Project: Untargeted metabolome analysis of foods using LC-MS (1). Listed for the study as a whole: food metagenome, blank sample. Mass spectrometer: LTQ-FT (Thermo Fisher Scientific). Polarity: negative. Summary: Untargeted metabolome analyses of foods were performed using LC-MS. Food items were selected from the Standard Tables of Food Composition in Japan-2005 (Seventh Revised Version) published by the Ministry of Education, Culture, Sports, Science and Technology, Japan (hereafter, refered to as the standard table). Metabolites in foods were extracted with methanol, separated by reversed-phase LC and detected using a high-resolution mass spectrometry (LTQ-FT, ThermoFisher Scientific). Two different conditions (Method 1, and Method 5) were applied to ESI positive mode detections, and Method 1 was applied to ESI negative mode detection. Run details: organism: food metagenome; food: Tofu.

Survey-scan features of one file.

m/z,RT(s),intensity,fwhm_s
1407.652,3720,2.2e4,11
690.565,3720,1.6e4,9
1425.615,3722,9.1e4,14
1389.569,3722,6.7e4,16
1412.642,3722,6.7e4,11
1433.648,3722,2.3e4,11
1396.646,3722,2.0e4,14
1449.659,3724,6.9e4,16
926.563,3724,2.3e4,45
1220.577,3726,4.7e4,14
1436.570,3726,4.2e4,19
781.439,3726,3.5e4,19
1051.516,3726,2.8e4,19
559.276,3729,1.8e4,19
1131.560,3731,3.4e4,15
1201.568,3736,3.9e4,17
1359.591,3736,1.6e4,17
1117.583,3739,6.8e4,17
1208.576,3739,4.5e4,26
1113.551,3741,2.6e4,29
1149.545,3743,5.7e4,12
1049.547,3743,2.1e4,12
1252.585,3743,1.8e4,17
1357.758,3743,1.8e4,14
1073.475,3745,5.8e4,22
1073.454,3745,2.7e4,17
1090.510,3745,2.5e4,19
1317.579,3745,2.5e4,17
1266.582,3745,2.3e4,14
1173.445,3745,1.8e4,14
1000.004,3750,2.9e4,15
649.397,3753,3.9e4,15
1054.520,3753,3.7e4,19
1387.625,3753,1.7e4,17
971.489,3755,9.7e4,15
1135.511,3755,2.7e4,17
1415.619,3755,2.2e4,15
1007.465,3755,1.8e4,15
625.324,3755,1.6e4,17
1241.542,3760,1.5e4,14
1243.578,3762,4.9e4,14
567.115,3762,1.6e4,32
1287.568,3765,5.3e4,16
1097.519,3765,4.8e4,14
1127.529,3765,1.6e4,23
305.022,3767,1.8e4,18
1099.535,3770,8.3e4,23
1069.526,3770,1.9e4,26
539.099,3772,8.8e4,15
955.494,3772,4.5e4,27
663.963,3774,5.0e4,18
925.482,3774,2.5e4,23
1321.595,3774,1.6e4,8
1359.587,3776,7.9e4,13
972.491,3776,5.0e4,16
1186.563,3776,2.1e4,13
1315.599,3776,1.6e4,13
906.344,3778,5.0e4,11
771.316,3778,4.0e4,18
794.320,3778,3.6e4,11
1316.586,3778,3.6e4,16
1273.661,3778,1.9e4,25
1278.604,3778,1.7e4,23
690.557,3780,3.8e4,16
613.833,3780,3.5e4,16
789.206,3780,2.6e4,18
613.819,3780,2.3e4,16
552.451,3780,2.1e4,23
1104.877,3780,1.5e4,11
562.956,3783,4.0e4,23
561.199,3783,3.1e4,23
748.649,3783,2.8e4,21
747.094,3783,2.8e4,21
612.650,3783,2.7e4,23
563.839,3783,2.5e4,23
552.443,3783,1.9e4,16
394.605,3783,1.7e4,25
1354.022,3783,1.5e4,17
1274.007,3785,5.5e4,14
690.568,3785,4.1e4,25
613.843,3785,4.0e4,25
843.105,3785,3.8e4,23
614.745,3785,3.4e4,23
552.460,3785,2.5e4,25
394.617,3785,2.1e4,21
424.972,3785,2.0e4,21
846.081,3785,1.9e4,21
841.132,3785,1.8e4,23
1348.939,3785,1.8e4,15
615.798,3785,1.6e4,21
460.384,3785,1.6e4,25
520.719,3785,1.6e4,23
1274.525,3788,8.8e4,21
953.475,3788,4.7e4,23
690.595,3788,4.6e4,15
962.255,3788,4.3e4,23
964.837,3788,4.0e4,23
613.864,3788,4.0e4,12
750.211,3788,3.3e4,23
1120.624,3788,3.1e4,21
959.686,3788,3.1e4,23
517.720,3788,3.1e4,23
967.433,3788,3.0e4,23
1124.128,3788,3.0e4,19
1275.033,3788,2.8e4,19
1127.653,3788,2.7e4,19
1113.531,3788,2.5e4,23
673.226,3788,2.5e4,23
1122.373,3788,2.4e4,19
560.324,3788,2.3e4,23
677.029,3788,2.3e4,21
424.984,3788,2.2e4,7
675.756,3788,2.1e4,23
1125.887,3788,2.0e4,19
674.488,3788,1.8e4,23
254.726,3788,1.7e4,23
483.076,3788,1.7e4,21
966.133,3788,1.6e4,21
1277.599,3790,6.7e4,27
1309.563,3790,5.0e4,32
613.849,3790,2.2e4,11
1381.099,3790,2.1e4,21
394.620,3790,1.8e4,25
424.975,3790,1.7e4,11
1339.065,3790,1.7e4,12
610.570,3790,1.6e4,23
1336.581,3793,2.8e4,18
1323.105,3799,1.8e4,13
1371.623,3801,2.4e4,16
1186.564,3803,3.4e4,14
613.268,3808,1.9e4,18
1017.493,3808,1.7e4,24
1099.536,3814,3.6e4,35
751.429,3814,2.0e4,16
925.483,3814,1.8e4,16
1316.590,3814,1.8e4,11
941.514,3816,6.7e4,16
971.488,3816,6.2e4,19
1046.527,3816,3.3e4,16
988.524,3816,2.3e4,11
1360.092,3816,2.3e4,16
991.469,3824,5.9e4,18
935.468,3829,1.6e4,17
1117.547,3832,9.3e4,14
1071.542,3832,3.2e4,18
968.503,3832,2.4e4,11
1058.530,3832,1.6e4,11
1033.481,3834,5.8e4,16
1069.527,3834,4.3e4,21
998.007,3834,3.0e4,11
1015.479,3834,1.8e4,14
1087.574,3836,2.4e4,18
809.436,3836,2.3e4,14
1091.541,3838,9.0e4,18
1171.561,3838,2.3e4,18
1279.559,3840,5.7e4,17
248.725,3840,1.6e4,13
977.508,3843,8.7e4,13
1289.589,3843,4.6e4,18
690.577,3843,3.8e4,36
613.844,3843,3.7e4,13
1243.491,3843,3.7e4,13
789.229,3843,2.9e4,34
1306.579,3843,2.8e4,15
552.461,3843,2.6e4,13
1243.640,3843,2.5e4,15
1156.555,3843,2.2e4,13
394.617,3843,1.9e4,24
1100.501,3845,6.5e4,16
1243.521,3845,6.1e4,20
1100.478,3845,3.1e4,20
424.970,3845,2.0e4,18
1456.772,3845,1.7e4,11
1116.054,3845,1.7e4,32
1373.382,3845,1.7e4,14
424.963,3845,1.7e4,25
1354.018,3845,1.6e4,23
957.474,3847,6.4e4,25
561.199,3847,3.3e4,23
690.560,3847,3.1e4,20
690.549,3847,2.9e4,15
789.212,3847,2.5e4,16
552.446,3847,2.0e4,27
560.762,3847,1.8e4,16
480.494,3847,1.8e4,24
1103.443,3847,1.5e4,30
1003.456,3849,9.4e4,18
962.256,3849,4.7e4,23
562.956,3849,4.2e4,25
614.744,3849,3.7e4,23
750.211,3849,3.6e4,23
747.095,3849,3.1e4,23
563.838,3849,2.9e4,23
1124.127,3849,2.9e4,23
748.650,3849,2.8e4,23
560.325,3849,2.8e4,23
613.832,3849,2.7e4,23
1122.374,3849,2.4e4,23
519.215,3849,2.1e4,23
674.488,3849,2.0e4,23
